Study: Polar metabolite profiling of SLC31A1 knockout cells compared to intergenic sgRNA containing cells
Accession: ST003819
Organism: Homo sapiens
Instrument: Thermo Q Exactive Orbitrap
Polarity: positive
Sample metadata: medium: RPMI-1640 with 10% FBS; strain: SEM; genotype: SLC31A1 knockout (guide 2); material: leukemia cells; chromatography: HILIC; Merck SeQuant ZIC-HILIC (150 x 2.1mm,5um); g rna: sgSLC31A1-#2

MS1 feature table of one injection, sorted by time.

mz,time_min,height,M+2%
415.978,4.72,1.0e5,-
162.055,4.74,9.1e5,-
180.065,4.74,6.5e5,-
255.043,4.74,5.1e5,-
89.995,4.74,4.1e5,-
103.500,4.76,2.5e5,-
193.083,4.76,1.6e5,-
362.973,4.76,9.6e4,-
241.154,4.78,4.5e5,-
414.050,4.78,2.2e5,-
413.951,4.78,1.9e5,-
220.114,4.78,1.2e5,-
120.065,4.82,5.7e5,-
73.076,4.83,5.5e5,-
192.086,4.83,4.0e5,-
413.788,4.83,3.1e5,-
101.071,4.83,2.6e5,-
140.082,4.83,1.3e5,-
184.097,4.85,1.7e5,-
126.101,4.87,9.3e5,-
201.087,4.87,5.8e5,-
229.154,4.87,1.0e5,-
103.500,4.89,2.7e5,-
111.081,4.91,5.5e5,-
187.108,4.91,5.4e5,-
414.066,4.91,1.1e5,-
420.332,4.91,1.1e5,-
228.243,4.91,1.1e5,-
144.081,4.95,1.1e5,-
413.774,4.97,2.5e5,-
176.105,4.97,2.2e5,-
126.055,4.97,1.8e5,-
175.116,4.97,1.5e5,-
125.097,4.99,1.7e5,-
128.107,4.99,1.4e5,-
493.980,4.99,1.1e5,-
217.140,5.01,4.3e5,-
140.079,5.01,3.3e5,-
129.143,5.01,1.1e5,-
176.175,5.01,9.6e4,-
118.065,5.03,3.3e5,-
176.106,5.03,2.4e5,-
869.942,5.03,2.3e5,-
176.121,5.03,2.0e5,-
114.073,5.03,1.6e5,-
151.061,5.03,1.1e5,-
127.098,5.03,1.1e5,-
176.051,5.03,1.0e5,-
130.159,5.05,1.0e6,-
124.085,5.05,5.7e5,-
417.996,5.05,3.6e5,-
103.054,5.05,2.0e5,-
131.049,5.05,1.6e5,-
184.006,5.05,1.3e5,-
207.113,5.05,1.2e5,-
90.219,5.05,1.2e5,-
83.058,5.05,1.1e5,-
98.077,5.05,1.0e5,-
158.090,5.06,3.6e5,-
103.500,5.06,3.1e5,-
199.116,5.06,2.9e5,-
171.103,5.06,1.3e5,-
572.084,5.08,1.4e5,-
124.087,5.10,6.8e5,-
152.107,5.10,3.1e5,-
414.058,5.10,2.0e5,-
190.086,5.10,1.3e5,-
129.066,5.12,5.6e5,-
231.097,5.12,2.7e5,-
169.084,5.12,2.1e5,-
397.981,5.12,1.0e5,-
334.979,5.14,1.0e5,-
413.968,5.16,7.2e5,-
414.222,5.16,3.8e5,-
413.951,5.16,2.0e5,-
380.963,5.18,4.0e5,-
810.008,5.18,3.9e5,-
350.986,5.18,1.8e5,-
414.067,5.18,1.3e5,-
123.080,5.20,5.2e5,-
413.960,5.20,3.4e5,-
414.985,5.20,2.5e5,-
415.972,5.20,1.7e5,-
98.096,5.20,1.3e5,-
90.108,5.22,4.8e5,-
414.979,5.22,2.5e5,-
396.979,5.24,4.7e5,-
90.218,5.28,1.7e5,-
414.241,5.28,1.3e5,-
90.108,5.29,4.8e5,-
103.500,5.29,3.1e5,-
245.095,5.33,1.7e5,-
381.967,5.33,9.5e4,-
403.005,5.35,7.4e5,11
198.087,5.35,5.8e5,-
243.061,5.35,1.8e5,-
231.061,5.35,1.2e5,-
199.983,5.35,9.4e4,-
132.102,5.37,9.9e5,-
491.982,5.37,6.7e5,-
309.126,5.37,5.2e5,-
398.976,5.37,3.8e5,-
335.006,5.37,2.5e5,-
180.065,5.37,2.4e5,-
160.043,5.37,2.1e5,-
183.076,5.37,1.9e5,-
215.066,5.37,1.9e5,-
146.081,5.37,1.7e5,-
158.111,5.37,1.5e5,-
238.034,5.37,1.4e5,-
197.092,5.37,1.3e5,-
127.050,5.39,3.0e5,-
168.065,5.39,2.2e5,-
217.118,5.39,2.2e5,-
275.076,5.39,1.3e5,-
212.084,5.39,1.2e5,-
185.044,5.39,1.0e5,-
240.050,5.39,9.8e4,-
345.086,5.41,1.1e6,-
146.980,5.41,7.5e5,-
276.144,5.41,7.3e5,-
149.060,5.41,4.6e5,-
214.071,5.41,4.0e5,-
142.063,5.41,3.8e5,-
446.980,5.41,3.6e5,-
144.065,5.41,3.2e5,-
184.060,5.41,2.8e5,-
199.071,5.41,2.3e5,-
123.055,5.41,2.3e5,-
255.043,5.41,2.0e5,-
217.070,5.41,1.9e5,-
112.087,5.41,1.9e5,-
213.087,5.41,1.7e5,-
226.132,5.41,1.2e5,-
112.039,5.41,1.1e5,-
137.071,5.43,6.5e5,-
124.039,5.43,6.5e5,-
148.060,5.43,5.6e5,-
274.092,5.43,3.0e5,-
447.972,5.43,2.8e5,-
174.089,5.43,2.6e5,-
225.039,5.43,2.2e5,-
250.091,5.43,1.9e5,-
258.097,5.43,1.4e5,-
251.069,5.43,1.3e5,-
132.065,5.43,1.3e5,-
82.052,5.43,9.5e4,-
103.039,5.45,1.9e5,-
242.066,5.45,1.3e5,-
249.087,5.47,5.1e5,-
364.989,5.47,4.0e5,-
308.097,5.47,1.0e5,-
158.110,5.49,2.5e5,-
212.084,5.49,1.7e5,-
117.085,5.49,1.3e5,-
703.572,5.49,1.2e5,-
160.122,5.49,1.1e5,-
166.050,5.49,9.7e4,-
185.056,5.51,1.4e5,-
283.092,5.51,1.0e5,-
228.243,5.51,9.6e4,-
139.050,5.52,1.8e5,-
144.102,5.52,1.7e5,-
286.092,5.52,1.4e5,-
762.594,5.52,1.2e5,-
173.128,5.54,5.2e5,-
535.091,5.54,2.2e5,-
87.044,5.54,2.0e5,-
140.125,5.54,1.8e5,-
362.973,5.54,1.7e5,-
192.065,5.54,1.5e5,-
124.087,5.56,7.1e5,-
230.066,5.56,5.7e5,-
301.048,5.56,3.2e5,-
528.074,5.56,3.2e5,-
138.122,5.56,3.1e5,-
139.113,5.56,3.0e5,-
209.092,5.56,2.6e5,-
373.168,5.56,2.4e5,-
365.206,5.56,2.3e5,-
212.055,5.56,1.4e5,-
139.162,5.56,1.3e5,-
182.045,5.56,1.0e5,-
370.233,5.58,2.3e5,-
158.111,5.58,2.3e5,-
256.081,5.58,1.7e5,-
567.062,5.58,1.0e5,-
180.146,5.60,6.2e5,-
91.107,5.60,4.5e5,-
374.144,5.60,2.1e5,-
137.023,5.62,9.5e5,-
271.038,5.62,5.6e5,-
132.097,5.62,3.4e5,-
188.092,5.62,2.8e5,-
141.123,5.62,2.0e5,-
132.061,5.62,1.6e5,-
132.065,5.62,1.5e5,-
361.169,5.62,1.3e5,-
210.076,5.62,1.2e5,-
158.064,5.62,1.0e5,-
